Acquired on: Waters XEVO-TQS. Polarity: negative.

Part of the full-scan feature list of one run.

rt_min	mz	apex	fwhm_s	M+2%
1.05	689.507	1.3e8	13	-
1.05	689.251	1.3e8	13	-
1.05	687.651	1.3e8	13	-
1.05	689.635	1.3e8	13	-
1.05	689.699	1.3e8	13	-
1.05	686.243	1.3e8	13	-
1.05	686.307	1.3e8	13	-
1.05	685.987	1.2e8	13	-
1.05	686.179	1.2e8	13	-
1.05	686.115	1.2e8	13	-
1.05	686.371	1.2e8	13	-
1.05	686.051	1.2e8	13	-
1.05	686.435	1.1e8	13	-
1.05	686.499	1.1e8	13	-
1.05	689.763	1.1e8	13	-
1.05	685.923	1.1e8	13	-
1.05	685.859	1.0e8	13	-
1.05	714.214	9.7e7	16	-
1.05	686.563	9.4e7	13	-
1.05	687.587	9.2e7	13	-
1.05	685.795	8.9e7	13	-
1.05	686.627	8.7e7	13	-
1.05	689.827	8.6e7	13	-
1.05	714.278	8.3e7	13	-
1.05	714.022	8.0e7	16	-
1.05	686.691	7.7e7	13	-
1.05	714.470	7.6e7	18	-
1.05	713.894	7.4e7	16	-
1.05	685.731	7.1e7	13	-
1.05	686.755	7.1e7	13	-
1.05	689.955	6.8e7	11	-
1.05	689.891	6.6e7	18	-
1.05	686.883	5.7e7	21	-
1.05	690.211	5.7e7	18	-
1.05	690.339	5.6e7	11	-
1.05	687.523	5.4e7	16	-
1.10	688.419	1.3e8	11	-
1.10	688.355	1.3e8	11	-
1.10	688.291	1.3e8	11	-
1.10	688.227	1.3e8	11	-
1.10	688.163	1.3e8	11	-
1.10	688.099	1.3e8	11	-
1.10	688.035	1.3e8	11	-
1.10	687.971	1.3e8	11	-
1.10	687.907	1.3e8	11	-
1.10	687.843	1.3e8	11	-
1.10	688.483	1.3e8	11	-
1.10	688.547	1.3e8	11	-
1.10	178.998	2.4e7	71	-
1.41	242.186	4.0e7	16	-
1.41	241.802	3.8e7	13	-
1.41	241.994	3.8e7	13	-
1.41	242.122	3.8e7	18	-
1.41	242.058	3.7e7	26	-
1.41	241.930	3.6e7	26	-
1.41	242.250	3.6e7	26	-
1.41	241.738	3.5e7	13	-
1.41	241.866	3.5e7	13	-
1.41	242.314	3.2e7	26	-
1.41	242.378	3.0e7	13	-
1.41	242.442	2.4e7	11	-
1.41	241.674	2.4e7	13	-
1.41	241.610	2.1e7	11	-
1.41	242.506	1.5e7	13	-
1.41	241.546	1.1e7	11	-
1.41	508.937	1.1e7	18	-
1.45	483.076	7.1e7	13	-
1.45	483.140	6.7e7	13	-
1.45	482.948	6.6e7	21	-
1.45	483.204	6.6e7	13	-
1.45	483.268	6.4e7	13	-
1.45	483.332	6.1e7	16	-
1.45	482.820	5.9e7	13	-
1.45	483.012	5.9e7	21	-
1.45	482.884	5.7e7	13	-
1.45	483.396	5.4e7	21	-
1.45	482.756	5.1e7	16	-
1.45	483.460	4.6e7	13	-
1.45	482.692	4.3e7	21	-
1.45	483.524	4.0e7	21	-
1.45	482.628	3.9e7	24	-
1.45	483.588	3.0e7	21	-
1.45	482.564	2.4e7	21	-
1.45	484.164	2.2e7	8	-
1.45	484.292	2.1e7	8	-
1.45	484.036	2.1e7	11	-
1.45	483.652	2.1e7	21	-
1.45	484.100	2.0e7	18	-
1.45	483.844	1.9e7	11	-
1.45	483.908	1.7e7	18	-
1.45	483.716	1.6e7	24	-
1.45	483.780	1.6e7	18	-
1.45	484.228	1.5e7	18	-
1.45	483.972	1.5e7	21	-
1.45	484.420	1.4e7	11	-
1.45	484.484	1.1e7	18	-
1.49	481.091	7.4e7	13	-
1.49	481.027	6.9e7	13	-
1.49	481.155	6.9e7	11	-
1.49	481.219	6.7e7	16	-
1.49	480.899	6.7e7	13	-
1.49	480.963	6.5e7	18	-
1.49	480.835	6.4e7	13	-
1.49	480.771	6.2e7	11	-
1.49	481.283	6.1e7	13	-
1.49	480.707	5.8e7	8	-
1.49	480.643	5.7e7	11	-
1.49	481.348	5.4e7	18	-
1.49	481.412	5.0e7	16	-
1.49	481.476	4.3e7	8	-
1.49	480.579	3.9e7	16	-
1.49	481.540	3.2e7	11	-
1.49	480.515	2.8e7	11	-
1.49	481.604	2.6e7	11	-
1.49	482.180	2.1e7	8	-
1.49	482.500	1.9e7	24	-
1.49	482.052	1.7e7	11	-
1.49	481.732	1.7e7	11	-
1.49	482.244	1.5e7	11	-
1.49	482.372	1.4e7	11	-
1.49	481.860	1.4e7	21	-
1.49	482.436	1.3e7	13	-
1.49	482.116	1.3e7	16	-
1.49	480.451	1.1e7	26	-
1.93	478.147	7.3e7	11	-
1.93	478.083	7.1e7	11	-
1.93	477.955	7.0e7	11	-
1.93	478.211	7.0e7	11	-
1.93	477.891	7.0e7	11	-
1.93	478.339	6.7e7	11	-
1.93	478.019	6.7e7	11	-
1.93	478.275	6.6e7	11	-
1.93	477.827	6.6e7	11	-
1.93	478.403	6.3e7	11	-
1.93	477.763	5.7e7	11	-
1.93	477.699	5.5e7	13	-
1.93	478.467	4.6e7	11	-
1.93	477.635	3.9e7	8	-
1.93	478.531	3.6e7	18	-
1.93	478.595	2.9e7	16	-
1.93	477.571	2.4e7	8	-
1.93	478.659	2.4e7	11	-
1.93	478.723	2.3e7	13	-
1.93	195.772	2.1e7	13	-
1.93	478.979	2.1e7	8	-
1.93	479.171	2.0e7	16	-
1.93	478.851	2.0e7	8	-
1.93	478.787	1.8e7	11	-
1.93	479.235	1.8e7	8	-
1.93	479.043	1.8e7	13	-
1.93	479.107	1.7e7	16	-
1.93	479.363	1.6e7	16	-
1.93	479.427	1.6e7	8	-
1.93	478.915	1.5e7	13	-
1.93	479.299	1.5e7	13	-
1.93	479.491	1.4e7	21	-
1.93	195.452	1.3e7	11	-
1.93	160.752	1.3e7	29	-
1.93	479.555	1.3e7	16	-
1.93	160.944	1.2e7	21	-
1.93	196.092	1.0e7	11	-
1.98	451.902	1.3e8	8	-
1.98	451.966	1.3e8	11	-
1.98	452.030	1.3e8	8	-
1.98	452.094	1.3e8	11	-
1.98	452.158	1.3e8	8	-
1.98	452.222	1.3e8	8	-
1.98	452.286	1.3e8	8	-
1.98	451.838	1.3e8	8	-
1.98	452.350	1.3e8	8	-
1.98	451.774	1.3e8	11	-
1.98	451.710	1.3e8	11	-
1.98	452.414	1.3e8	8	-
1.98	451.646	1.1e8	8	-
1.98	452.478	1.1e8	8	-
1.98	452.542	9.9e7	8	-
1.98	451.582	8.7e7	11	-
1.98	452.670	5.3e7	8	-
1.98	452.734	4.7e7	8	-
1.98	452.798	4.2e7	8	-
1.98	452.990	4.1e7	11	-
1.98	453.054	4.0e7	8	-
1.98	453.118	3.8e7	8	-
1.98	452.862	3.8e7	8	-
1.98	452.926	3.7e7	8	-
1.98	453.182	3.5e7	11	-
1.98	453.310	3.4e7	8	-
1.98	453.502	2.9e7	8	-
1.98	453.566	1.9e7	8	-
1.98	453.630	1.8e7	13	-
1.98	134.951	1.7e7	13	-
1.98	134.759	1.4e7	13	-
1.98	135.079	1.3e7	11	-
1.98	509.833	1.3e7	18	-
1.98	510.025	1.3e7	11	-
1.98	134.631	1.2e7	18	-
1.98	134.823	1.2e7	26	-
1.98	134.887	1.2e7	18	-
1.98	135.015	1.1e7	16	-
1.98	134.695	1.1e7	24	-
1.98	510.089	1.1e7	13	-
1.98	509.961	1.0e7	13	-
1.98	453.694	1.0e7	11	-
2.02	449.661	1.3e8	11	-
2.02	449.725	1.3e8	11	-
2.02	449.789	1.3e8	11	-
2.02	449.853	1.3e8	11	-
2.02	449.917	1.3e8	11	-
2.02	449.981	1.3e8	11	-
2.02	450.045	1.3e8	11	-
2.02	450.109	1.3e8	11	-
2.02	450.173	1.3e8	11	-
2.02	450.302	1.3e8	11	-
2.02	450.366	1.3e8	11	-
2.02	450.237	1.3e8	11	-
2.02	450.430	1.3e8	11	-
2.02	449.597	1.3e8	11	-
2.02	450.494	1.2e8	11	-
2.02	450.558	1.0e8	11	-
2.02	449.533	8.7e7	11	-
2.02	450.622	7.2e7	11	-
2.02	452.606	7.1e7	8	-
2.02	450.686	6.3e7	11	-
2.02	451.518	5.7e7	11	-
2.02	451.198	5.3e7	11	-
2.02	450.750	5.2e7	11	-
2.02	450.814	5.1e7	11	-
2.02	450.878	5.1e7	11	-
2.02	451.134	4.7e7	11	-
2.02	450.942	4.6e7	11	-
2.02	451.070	4.5e7	11	-
2.02	451.006	4.5e7	11	-
2.02	451.390	4.5e7	11	-
2.02	451.326	4.4e7	11	-
2.02	451.262	4.3e7	11	-
2.02	451.454	4.2e7	11	-
2.02	453.246	3.6e7	8	-
2.02	453.374	3.3e7	8	-
2.02	453.438	2.6e7	8	-
2.02	449.469	2.5e7	8	-
2.02	160.816	1.1e7	32	-
2.02	160.560	1.0e7	29	-
2.06	162.993	1.5e7	24	-
2.06	162.801	1.4e7	24	-
2.06	160.688	1.4e7	29	-
2.06	160.624	1.4e7	26	-
2.06	162.929	1.3e7	21	-
2.06	162.737	1.3e7	24	-
2.06	162.609	1.2e7	26	-
2.06	162.865	1.2e7	24	-
2.06	160.880	1.2e7	26	-
2.06	163.057	1.1e7	24	-
2.06	162.673	1.1e7	24	-
2.11	424.184	1.7e7	13	-
2.11	423.864	1.5e7	11	-
2.11	423.800	1.5e7	11	-
2.11	423.928	1.5e7	11	-
2.11	424.440	1.2e7	11	-
2.11	423.672	1.1e7	13	-
2.11	255.694	1.0e7	26	-
2.64	162.801	1.4e7	11	-
2.64	162.545	1.3e7	13	-
2.64	162.673	1.3e7	16	-
2.64	162.929	1.2e7	13	-
2.64	162.737	1.2e7	11	-
2.64	162.481	1.1e7	13	-
2.64	162.609	1.1e7	11	-
2.68	182.904	3.7e7	8	-
2.68	182.840	3.3e7	11	-
2.68	182.776	3.2e7	8	-
2.68	182.712	3.2e7	11	-
2.68	182.648	3.1e7	11	-
2.68	182.968	2.9e7	11	-
2.68	183.032	2.9e7	11	-
2.68	182.584	2.6e7	11	-
2.68	183.160	2.6e7	11	-
2.68	183.096	2.5e7	11	-
2.68	182.520	2.2e7	8	-
2.68	182.456	1.9e7	11	-
2.68	182.391	1.6e7	11	-
2.68	184.760	1.3e7	18	-
2.68	184.696	1.2e7	11	-
2.68	184.888	1.1e7	11	-
2.68	160.880	1.1e7	13	-
2.68	184.632	1.1e7	11	-
2.72	209.984	5.6e7	11	-
2.72	209.856	5.6e7	11	-
2.72	209.728	5.0e7	11	-
2.72	209.792	5.0e7	11	-
2.72	209.920	4.9e7	11	-
2.72	210.048	4.4e7	13	-
2.72	209.664	4.3e7	13	-
2.72	210.112	4.0e7	13	-
2.72	209.536	3.8e7	13	-
2.72	209.600	3.5e7	13	-
2.72	210.176	3.5e7	13	-
2.72	209.472	3.0e7	13	-
2.72	210.240	2.4e7	13	-
2.72	197.885	2.3e7	18	-
2.72	197.692	2.3e7	18	-
2.72	197.500	2.2e7	18	-
2.72	195.772	2.2e7	18	-
2.72	197.756	2.2e7	18	-
2.72	209.408	2.0e7	13	-
2.72	195.708	2.0e7	16	-
2.72	195.836	2.0e7	16	-
2.72	198.013	2.0e7	18	-
2.72	197.949	1.9e7	18	-
2.72	195.580	1.8e7	18	-
2.72	195.516	1.8e7	16	-
2.72	195.388	1.7e7	16	-
2.72	195.452	1.5e7	18	-
2.72	197.372	1.5e7	16	-
2.72	210.304	1.3e7	13	-
2.72	183.224	1.3e7	11	-
2.72	197.308	1.2e7	18	-
2.72	199.741	1.2e7	16	-
2.72	199.613	1.1e7	16	-
2.72	199.869	1.1e7	16	-
2.72	197.244	1.1e7	18	-
2.72	199.549	1.0e7	18	-
2.72	209.344	1.0e7	11	-
2.72	199.933	1.0e7	18	-
2.77	197.564	2.2e7	18	-
2.77	197.628	2.2e7	18	-
2.77	197.821	2.1e7	18	-
2.77	195.964	2.0e7	16	-
2.77	195.644	1.9e7	16	-
2.77	197.436	1.8e7	18	-
2.77	195.900	1.8e7	18	-
2.77	198.077	1.5e7	16	-
2.77	196.092	1.2e7	16	-
2.77	195.324	1.1e7	18	-
2.81	196.028	1.7e7	18	-
2.81	178.742	1.4e7	116	-
2.81	179.126	1.3e7	132	-
2.81	199.805	1.0e7	16	-
2.86	255.374	1.2e7	26	-
2.86	255.502	1.2e7	16	-
2.86	255.822	1.1e7	16	-
2.86	255.438	1.1e7	18	-
2.86	255.310	1.1e7	21	-
2.90	178.550	1.1e7	53	-
2.90	257.551	1.1e7	13	-
2.90	257.743	1.1e7	16	-
2.99	179.254	1.1e7	100	-
3.03	179.190	1.4e7	92	-
3.08	178.870	1.5e7	97	-
3.08	179.318	1.1e7	105	-
3.12	179.062	1.6e7	100	-
3.12	178.998	1.4e7	95	-
3.12	178.678	1.1e7	97	-
3.16	178.934	1.5e7	126	-
3.29	216.899	1.3e7	42	-
3.38	216.771	1.4e7	29	-
3.38	216.963	1.4e7	42	-
3.38	216.642	1.1e7	34	-
3.43	217.091	1.5e7	29	-
3.43	216.835	1.4e7	42	-
3.43	217.027	1.4e7	40	-
3.43	216.707	1.3e7	34	-
3.43	217.155	1.2e7	34	-
3.43	217.219	1.1e7	34	-
3.56	164.978	9.7e7	11	-
3.56	165.042	9.5e7	11	-
3.56	164.850	9.3e7	11	-
3.56	164.786	9.2e7	11	-
3.56	164.914	9.2e7	11	-
3.56	165.106	8.6e7	11	-
3.56	165.170	7.9e7	11	-
3.56	164.722	7.5e7	11	-
3.56	165.234	7.5e7	11	-
3.56	164.658	7.5e7	11	-
3.56	164.593	6.2e7	11	-
3.56	165.298	5.8e7	11	-
3.56	164.529	5.2e7	11	-
3.56	164.465	4.2e7	11	-
3.56	120.866	3.4e7	13	-
3.56	120.930	3.3e7	11	-
3.56	120.802	3.2e7	11	-
3.56	121.122	3.2e7	13	-
3.56	120.994	3.2e7	11	-
3.56	121.250	3.0e7	8	-
3.56	121.058	3.0e7	13	-
3.56	165.362	2.9e7	11	-
3.56	120.738	2.7e7	11	-
3.56	120.674	2.3e7	16	-
3.56	120.610	1.9e7	18	-
3.56	121.314	1.7e7	11	-
3.56	164.401	1.6e7	13	-
3.56	165.426	1.5e7	8	-
3.56	120.546	1.4e7	11	-
3.56	165.938	1.0e7	11	-
3.60	121.186	2.8e7	13	-
4.26	156.911	5.4e7	11	-
4.26	156.975	4.8e7	13	-
4.26	157.103	4.7e7	8	-
4.26	157.167	4.6e7	8	-
4.26	156.655	4.3e7	8	-
4.26	156.783	4.2e7	8	-
